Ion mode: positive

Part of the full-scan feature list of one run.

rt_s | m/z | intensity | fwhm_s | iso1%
1035 | 470.463 | 9.5e1 | 8 | -
1035 | 569.590 | 7.8e1 | 7 | -
1035 | 732.721 | 7.5e1 | 13 | -
1035 | 598.628 | 7.1e1 | 5 | -
1035 | 499.504 | 5.1e1 | 5 | -
1035 | 698.217 | 1.6e2 | 8 | 67
1035 | 599.519 | 1.6e2 | 5 | -
1035 | 638.654 | 1.5e2 | 12 | -
1035 | 541.551 | 9.3e1 | 6 | -
1035 | 471.375 | 9.3e1 | 11 | -
1035 | 527.539 | 7.6e1 | 17 | -
1035 | 556.569 | 7.5e1 | 3 | -
1035 | 553.450 | 7.5e1 | 4 | -
1035 | 832.657 | 4.8e1 | 6 | -
1036 | 688.661 | 1.4e2 | 21 | -
1036 | 728.639 | 1.4e2 | 5 | -
1036 | 503.421 | 1.4e2 | 5 | -
1036 | 429.323 | 1.2e2 | 7 | -
1036 | 691.683 | 8.3e1 | 6 | -
1036 | 444.344 | 6.2e1 | 5 | -
1036 | 703.681 | 5.9e1 | 5 | -
1036 | 473.375 | 1.4e2 | 16 | -
1036 | 527.439 | 1.3e2 | 3 | -
1036 | 437.379 | 1.1e2 | 8 | -
1036 | 273.173 | 1.0e2 | 28 | -
1036 | 688.197 | 9.5e1 | 8 | -
1036 | 754.665 | 8.5e1 | 3 | -
1036 | 723.602 | 6.9e1 | 6 | -
1036 | 619.437 | 6.0e1 | 5 | -
1036 | 722.728 | 5.3e1 | 4 | -
1036 | 215.131 | 4.5e1 | 7 | -
1037 | 686.642 | 1.5e2 | 14 | -
1037 | 701.610 | 1.4e2 | 4 | -
1037 | 657.564 | 1.4e2 | 7 | -
1037 | 423.359 | 1.1e2 | 20 | -
1037 | 718.695 | 1.0e2 | 4 | -
1037 | 409.351 | 9.8e1 | 6 | -
1037 | 700.212 | 9.3e1 | 5 | -
1037 | 727.615 | 9.1e1 | 6 | -
1037 | 533.358 | 6.5e1 | 13 | -
1037 | 457.361 | 6.0e1 | 6 | -
1037 | 799.647 | 5.1e1 | 5 | -
1037 | 291.257 | 4.8e1 | 9 | -
1037 | 511.497 | 1.5e2 | 29 | -
1037 | 488.409 | 1.4e2 | 11 | -
1037 | 582.487 | 1.0e2 | 5 | -
1037 | 425.375 | 1.0e2 | 3 | -
1037 | 483.377 | 8.8e1 | 7 | -
1037 | 470.470 | 8.5e1 | 6 | -
1037 | 692.581 | 7.2e1 | 4 | -
1037 | 513.515 | 7.2e1 | 9 | -
1037 | 384.353 | 5.6e1 | 6 | -
1038 | 587.516 | 1.7e2 | 4 | -
1038 | 647.611 | 1.6e2 | 16 | -
1038 | 640.570 | 1.6e2 | 12 | -
1038 | 742.650 | 1.0e2 | 5 | -
1038 | 273.169 | 9.7e1 | 6 | -
1038 | 661.504 | 7.8e1 | 3 | -
1038 | 734.702 | 6.7e1 | 4 | -
1038 | 920.729 | 5.5e1 | 9 | -
1038 | 999.279 | 5.2e1 | 4 | -
1038 | 589.532 | 1.7e2 | 3 | -
1038 | 619.595 | 1.5e2 | 4 | -
1038 | 484.483 | 1.0e2 | 6 | -
1038 | 500.422 | 9.6e1 | 6 | -
1038 | 313.240 | 6.8e1 | 19 | -
1038 | 398.372 | 5.9e1 | 15 | -
1038 | 528.559 | 5.6e1 | 9 | -
1039 | 585.495 | 1.5e2 | 10 | -
1039 | 461.381 | 1.5e2 | 37 | -
1039 | 617.577 | 1.3e2 | 9 | -
1039 | 671.572 | 1.2e2 | 7 | -
1039 | 696.615 | 1.2e2 | 2 | -
1039 | 680.695 | 1.1e2 | 13 | -
1039 | 541.543 | 9.4e1 | 3 | -
1039 | 718.703 | 8.9e1 | 4 | -
1039 | 431.337 | 7.8e1 | 8 | -
1039 | 354.292 | 6.5e1 | 12 | -
1039 | 610.183 | 6.3e1 | 15 | -
1039 | 402.298 | 6.3e1 | 24 | -
1039 | 457.349 | 5.5e1 | 6 | -
1039 | 428.423 | 4.8e1 | 6 | -
1039 | 635.619 | 1.5e2 | 17 | -
1039 | 408.359 | 1.2e2 | 29 | -
1039 | 663.650 | 1.2e2 | 10 | -
1039 | 417.319 | 1.2e2 | 8 | -
1039 | 653.556 | 1.1e2 | 4 | -
1039 | 669.584 | 1.1e2 | 9 | -
1039 | 703.553 | 1.1e2 | 27 | -
1039 | 422.369 | 1.0e2 | 4 | -
1039 | 713.628 | 8.7e1 | 7 | -
1039 | 694.704 | 8.5e1 | 5 | -
1039 | 581.466 | 7.4e1 | 11 | -
1039 | 403.302 | 6.7e1 | 11 | -
1039 | 766.684 | 5.3e1 | 4 | -
1040 | 561.511 | 1.7e2 | 3 | -
1040 | 678.673 | 1.6e2 | 6 | -
1040 | 688.537 | 1.3e2 | 7 | 64
1040 | 705.680 | 7.8e1 | 3 | -
1040 | 472.390 | 7.7e1 | 5 | -
1040 | 711.590 | 7.7e1 | 3 | -
1040 | 750.521 | 4.8e1 | 4 | -
1040 | 567.554 | 1.7e2 | 6 | -
1040 | 702.539 | 1.6e2 | 14 | -
1040 | 598.521 | 1.4e2 | 9 | -
1040 | 613.529 | 1.3e2 | 6 | -
1040 | 467.425 | 1.3e2 | 2 | -
1040 | 697.584 | 9.3e1 | 4 | -
1040 | 617.465 | 8.4e1 | 5 | -
1040 | 948.725 | 8.1e1 | 4 | 76
1040 | 708.726 | 6.7e1 | 3 | -
1040 | 707.497 | 6.4e1 | 6 | -
1040 | 760.578 | 4.9e1 | 3 | -
1041 | 601.522 | 1.7e2 | 8 | -
1041 | 672.631 | 1.5e2 | 6 | -
1041 | 487.387 | 1.5e2 | 9 | -
1041 | 503.427 | 1.5e2 | 7 | -
1041 | 557.461 | 1.3e2 | 4 | -
1041 | 515.431 | 1.3e2 | 4 | -
1041 | 583.484 | 1.3e2 | 8 | -
1041 | 486.399 | 9.3e1 | 17 | -
1041 | 918.697 | 8.8e1 | 10 | 80
1041 | 693.496 | 7.7e1 | 3 | -
1041 | 719.548 | 6.7e1 | 6 | -
1041 | 953.669 | 6.5e1 | 4 | -
1041 | 514.538 | 6.2e1 | 10 | -
1041 | 525.516 | 1.6e2 | 10 | -
1041 | 904.696 | 1.6e2 | 6 | -
1041 | 513.415 | 1.5e2 | 4 | -
1041 | 668.615 | 1.4e2 | 8 | -
1041 | 666.681 | 1.2e2 | 4 | -
1041 | 651.649 | 1.1e2 | 10 | -
1041 | 436.392 | 1.0e2 | 11 | -
1041 | 616.464 | 9.8e1 | 10 | -
1041 | 716.563 | 9.1e1 | 8 | -
1041 | 744.583 | 7.6e1 | 5 | -
1041 | 612.170 | 7.4e1 | 4 | -
1041 | 935.718 | 5.7e1 | 5 | 87
1041 | 416.318 | 4.6e1 | 4 | -
1042 | 589.541 | 1.7e2 | 5 | -
1042 | 690.675 | 1.6e2 | 22 | -
1042 | 658.514 | 1.5e2 | 16 | -
1042 | 712.619 | 1.5e2 | 6 | -
1042 | 489.416 | 1.3e2 | 10 | -
1042 | 397.347 | 1.0e2 | 14 | -
1042 | 909.651 | 9.1e1 | 7 | -
1042 | 434.377 | 7.5e1 | 11 | -
1042 | 693.681 | 6.6e1 | 5 | -
1042 | 382.338 | 6.6e1 | 9 | -
1042 | 499.509 | 5.0e1 | 3 | -
1042 | 539.534 | 1.5e2 | 4 | -
1042 | 439.394 | 1.4e2 | 11 | -
1042 | 488.409 | 1.3e2 | 12 | -
1042 | 411.357 | 8.7e1 | 4 | -
1042 | 412.390 | 8.5e1 | 21 | -
1042 | 717.570 | 7.9e1 | 6 | -
1042 | 907.712 | 5.9e1 | 7 | -
1043 | 641.560 | 1.3e2 | 5 | -
1043 | 865.628 | 1.1e2 | 5 | -
1043 | 568.473 | 1.1e2 | 6 | -
1043 | 609.508 | 8.8e1 | 7 | -
1043 | 948.715 | 7.6e1 | 7 | -
1043 | 728.709 | 6.6e1 | 3 | -
1043 | 834.237 | 5.7e1 | 15 | -
1043 | 543.450 | 1.5e2 | 18 | -
1043 | 475.402 | 1.3e2 | 8 | -
1043 | 631.592 | 1.2e2 | 8 | -
1043 | 474.400 | 1.1e2 | 12 | -
1043 | 380.332 | 1.0e2 | 25 | -
1043 | 470.471 | 9.0e1 | 11 | -
1043 | 661.510 | 8.0e1 | 4 | -
1043 | 830.644 | 7.0e1 | 6 | -
1043 | 917.681 | 6.9e1 | 6 | -
1043 | 934.707 | 6.2e1 | 11 | -
1043 | 542.565 | 6.1e1 | 4 | -
1043 | 442.439 | 6.1e1 | 6 | -
1044 | 490.433 | 1.7e2 | 15 | -
1044 | 504.446 | 1.7e2 | 8 | -
1044 | 553.543 | 1.7e2 | 15 | -
1044 | 714.623 | 1.6e2 | 4 | -
1044 | 559.485 | 1.4e2 | 4 | -
1044 | 677.652 | 1.4e2 | 14 | -
1044 | 821.592 | 1.4e2 | 6 | -
1044 | 512.412 | 1.3e2 | 24 | -
1044 | 449.388 | 1.3e2 | 5 | -
1044 | 395.339 | 1.2e2 | 37 | -
1044 | 584.605 | 9.8e1 | 8 | -
1044 | 426.400 | 9.5e1 | 11 | -
1044 | 790.598 | 7.9e1 | 9 | -
1044 | 709.602 | 7.7e1 | 4 | -
1044 | 639.652 | 7.5e1 | 7 | -
1044 | 406.336 | 7.1e1 | 19 | -
1044 | 392.311 | 7.0e1 | 4 | -
1044 | 732.719 | 6.5e1 | 4 | -
1044 | 730.711 | 5.9e1 | 4 | -
1044 | 444.355 | 5.8e1 | 7 | -
1044 | 432.356 | 5.8e1 | 2 | -
1044 | 726.639 | 1.3e2 | 5 | -
1044 | 692.683 | 1.2e2 | 4 | -
1044 | 716.694 | 1.1e2 | 12 | 41
1044 | 541.446 | 1.1e2 | 18 | -
1044 | 513.530 | 4.9e1 | 4 | -
1045 | 672.622 | 1.6e2 | 14 | -
1045 | 599.519 | 1.5e2 | 4 | -
1045 | 583.591 | 1.1e2 | 15 | -
1045 | 447.370 | 1.1e2 | 7 | -
1045 | 497.486 | 1.1e2 | 5 | -
1045 | 692.698 | 1.0e2 | 11 | -
1045 | 486.405 | 9.9e1 | 14 | -
1045 | 786.629 | 9.0e1 | 17 | -
1045 | 667.551 | 8.0e1 | 3 | -
1045 | 354.295 | 6.2e1 | 13 | -
1045 | 493.450 | 1.6e2 | 4 | -
1045 | 547.500 | 1.5e2 | 7 | -
1045 | 450.407 | 1.5e2 | 11 | -
1045 | 649.627 | 1.3e2 | 9 | -
1045 | 453.410 | 1.3e2 | 5 | -
1045 | 428.420 | 6.0e1 | 5 | -
1045 | 510.398 | 5.2e1 | 6 | -
1046 | 503.428 | 1.5e2 | 12 | -
1046 | 702.546 | 1.4e2 | 2 | -
1046 | 647.612 | 1.3e2 | 6 | -
1046 | 832.235 | 7.4e1 | 15 | 84
1046 | 727.660 | 5.8e1 | 4 | -
1046 | 458.366 | 4.9e1 | 6 | -
1046 | 733.559 | 1.1e2 | 5 | -
1046 | 426.406 | 8.6e1 | 11 | -
1046 | 695.580 | 7.1e1 | 3 | -
1046 | 685.210 | 6.8e1 | 5 | -
1047 | 479.435 | 1.4e2 | 3 | -
1047 | 748.453 | 1.3e2 | 3 | -
1047 | 352.311 | 4.4e1 | 4 | -
1047 | 726.480 | 1.4e2 | 3 | -
1047 | 335.281 | 1.3e2 | 30 | -
1047 | 443.344 | 1.0e2 | 5 | -
1047 | 405.322 | 1.0e2 | 22 | -
1047 | 533.365 | 7.3e1 | 3 | -
1047 | 814.501 | 7.2e1 | 3 | -
1047 | 660.494 | 6.5e1 | 3 | -
1047 | 528.549 | 6.3e1 | 12 | -
1047 | 758.595 | 5.9e1 | 3 | -
1047 | 705.703 | 5.7e1 | 6 | -
1047 | 392.322 | 5.0e1 | 5 | -
1048 | 539.525 | 1.7e2 | 7 | -
1048 | 627.550 | 1.4e2 | 7 | -
1048 | 467.429 | 1.2e2 | 5 | -
1048 | 754.645 | 1.1e2 | 8 | -
1048 | 739.638 | 7.0e1 | 5 | -
1048 | 313.243 | 5.8e1 | 8 | -
1048 | 349.293 | 4.7e1 | 5 | -
1048 | 569.478 | 1.2e2 | 5 | -
1048 | 746.571 | 1.2e2 | 5 | -
1048 | 689.524 | 1.2e2 | 3 | -
1048 | 335.284 | 1.1e2 | 10 | -
1048 | 431.333 | 9.1e1 | 10 | -
1048 | 527.528 | 7.2e1 | 5 | -
1048 | 760.577 | 6.5e1 | 6 | -
1048 | 442.434 | 6.1e1 | 3 | -
1048 | 336.292 | 4.9e1 | 5 | -
1049 | 525.507 | 1.6e2 | 4 | -
1049 | 623.624 | 1.5e2 | 39 | -
1049 | 701.619 | 1.2e2 | 4 | -
1049 | 655.559 | 1.2e2 | 9 | -
1049 | 394.344 | 1.0e2 | 20 | -
1049 | 718.701 | 8.6e1 | 10 | -
1049 | 725.620 | 8.3e1 | 10 | -
1049 | 457.361 | 6.6e1 | 6 | -
1049 | 485.391 | 1.7e2 | 6 | -
1049 | 688.666 | 1.5e2 | 13 | -
1049 | 672.636 | 1.3e2 | 5 | 62
1049 | 610.517 | 1.3e2 | 18 | -
1049 | 702.672 | 1.0e2 | 4 | -
1049 | 417.318 | 9.9e1 | 7 | -
1049 | 672.528 | 9.0e1 | 7 | -
1049 | 610.178 | 5.4e1 | 7 | -
1049 | 500.514 | 5.0e1 | 2 | -
1050 | 493.451 | 1.6e2 | 4 | -
1050 | 635.617 | 1.5e2 | 10 | -
1050 | 409.352 | 1.1e2 | 14 | -
1050 | 583.482 | 1.1e2 | 5 | -
1050 | 555.456 | 1.1e2 | 6 | -
1050 | 611.625 | 9.4e1 | 9 | -
1050 | 411.362 | 9.3e1 | 17 | -
1050 | 555.572 | 8.7e1 | 7 | -
1050 | 102.093 | 8.4e1 | 55 | -
1050 | 904.695 | 6.7e1 | 8 | -
1050 | 427.397 | 5.3e1 | 9 | -
1050 | 621.610 | 1.5e2 | 5 | -
1050 | 453.417 | 1.2e2 | 11 | -
1050 | 726.644 | 1.2e2 | 6 | -
1050 | 710.627 | 1.0e2 | 8 | -
1050 | 611.527 | 1.0e2 | 13 | -
1050 | 697.581 | 8.8e1 | 6 | -
1050 | 665.671 | 8.6e1 | 5 | -
1050 | 659.631 | 8.4e1 | 5 | -
1050 | 597.618 | 8.1e1 | 9 | -
1050 | 513.524 | 6.6e1 | 3 | -
1051 | 489.414 | 1.5e2 | 4 | -
1051 | 683.580 | 1.0e2 | 6 | -
1051 | 393.321 | 9.9e1 | 6 | -
1051 | 460.381 | 9.3e1 | 16 | -
1051 | 675.656 | 8.7e1 | 5 | -
1051 | 511.397 | 5.6e1 | 10 | -
1051 | 672.627 | 1.7e2 | 11 | -
1051 | 633.597 | 1.6e2 | 4 | -
1051 | 702.545 | 1.2e2 | 4 | -
1051 | 448.388 | 1.1e2 | 33 | -
1051 | 731.582 | 6.4e1 | 2 | -
1051 | 752.670 | 6.2e1 | 4 | -
1051 | 496.393 | 5.6e1 | 5 | -
1051 | 706.540 | 5.2e1 | 5 | -
1051 | 921.716 | 4.9e1 | 3 | -
1051 | 413.383 | 4.0e1 | 4 | -
1052 | 547.489 | 1.7e2 | 8 | -
1052 | 587.516 | 1.7e2 | 11 | -
1052 | 626.558 | 1.7e2 | 9 | -
1052 | 559.488 | 1.7e2 | 13 | -
1052 | 493.442 | 1.6e2 | 6 | -
1052 | 517.440 | 1.5e2 | 21 | -
1052 | 599.515 | 1.5e2 | 8 | -
1052 | 514.431 | 1.4e2 | 13 | -
1052 | 502.432 | 1.3e2 | 25 | -
1052 | 447.369 | 1.2e2 | 9 | -
1052 | 421.355 | 1.2e2 | 15 | -
1052 | 497.482 | 1.2e2 | 4 | -
1052 | 556.578 | 6.4e1 | 3 | -
1052 | 418.343 | 5.4e1 | 6 | -
1052 | 696.613 | 1.3e2 | 5 | -
1052 | 627.555 | 1.2e2 | 2 | -
1052 | 420.357 | 1.1e2 | 3 | -
1052 | 704.560 | 9.9e1 | 4 | -
1052 | 567.472 | 8.8e1 | 3 | -
1052 | 681.703 | 4.5e1 | 5 | -
1053 | 678.682 | 1.5e2 | 8 | -
1053 | 451.399 | 1.4e2 | 14 | -
1053 | 597.500 | 1.4e2 | 16 | -
1053 | 647.618 | 1.4e2 | 7 | -
1053 | 515.425 | 1.3e2 | 8 | -
1053 | 498.496 | 1.3e2 | 7 | -
1053 | 717.579 | 8.4e1 | 4 | -
1053 | 747.578 | 8.1e1 | 18 | -
1053 | 691.698 | 7.2e1 | 6 | -
1053 | 472.385 | 6.7e1 | 4 | -
1053 | 719.569 | 6.4e1 | 6 | -
1053 | 773.606 | 5.5e1 | 4 | -
1053 | 907.721 | 4.9e1 | 3 | -
1053 | 663.651 | 1.2e2 | 17 | -
1053 | 483.458 | 1.1e2 | 10 | -
1053 | 616.469 | 9.4e1 | 3 | -
1053 | 711.610 | 9.0e1 | 4 | -
1053 | 484.490 | 8.5e1 | 22 | -
1053 | 920.714 | 5.3e1 | 5 | -
1053 | 801.633 | 4.9e1 | 7 | -
1053 | 948.734 | 4.6e1 | 4 | -
1053 | 821.602 | 4.6e1 | 6 | -
1054 | 539.531 | 1.7e2 | 4 | -
1054 | 584.499 | 1.6e2 | 4 | -
1054 | 525.507 | 1.5e2 | 6 | -
1054 | 690.677 | 1.4e2 | 13 | -
1054 | 702.540 | 1.3e2 | 5 | -
1054 | 682.605 | 1.2e2 | 4 | -
1054 | 417.321 | 9.2e1 | 11 | -
1054 | 456.450 | 8.3e1 | 13 | -
1054 | 689.673 | 7.6e1 | 13 | -
1054 | 653.670 | 7.2e1 | 8 | -
1054 | 750.659 | 6.0e1 | 4 | -
1054 | 789.609 | 5.9e1 | 7 | -
1054 | 444.354 | 5.9e1 | 4 | -
1054 | 352.309 | 4.7e1 | 5 | -
1054 | 637.638 | 1.1e2 | 14 | -
1054 | 746.561 | 9.7e1 | 5 | -
1054 | 569.581 | 9.2e1 | 20 | -
1054 | 525.411 | 6.6e1 | 14 | -
1054 | 849.660 | 4.3e1 | 3 | -
1055 | 509.480 | 1.7e2 | 5 | -
1055 | 746.581 | 9.4e1 | 6 | -
1055 | 724.617 | 9.1e1 | 4 | -
1055 | 523.856 | 8.7e1 | 17 | -
1055 | 468.450 | 1.5e2 | 6 | -
1055 | 658.525 | 1.5e2 | 5 | -
1055 | 516.448 | 1.4e2 | 22 | -
1055 | 533.374 | 1.1e2 | 15 | -
1055 | 439.399 | 1.1e2 | 7 | -
1055 | 677.668 | 9.6e1 | 4 | -
1055 | 639.536 | 9.2e1 | 7 | -
1055 | 489.340 | 9.2e1 | 7 | -
1055 | 569.588 | 7.8e1 | 5 | -
1055 | 745.589 | 7.2e1 | 13 | -
1055 | 499.501 | 5.5e1 | 5 | -
1055 | 803.639 | 4.7e1 | 4 | -
1056 | 598.516 | 1.6e2 | 8 | -
1056 | 415.306 | 1.1e2 | 12 | -
1056 | 625.638 | 8.2e1 | 3 | -
1056 | 772.601 | 6.6e1 | 7 | -
1056 | 359.242 | 4.9e1 | 3 | -
1056 | 589.534 | 1.6e2 | 4 | -
1056 | 669.568 | 1.0e2 | 3 | -
1056 | 781.190 | 8.3e1 | 3 | -
1056 | 729.600 | 7.8e1 | 5 | -
1056 | 793.589 | 6.6e1 | 5 | -
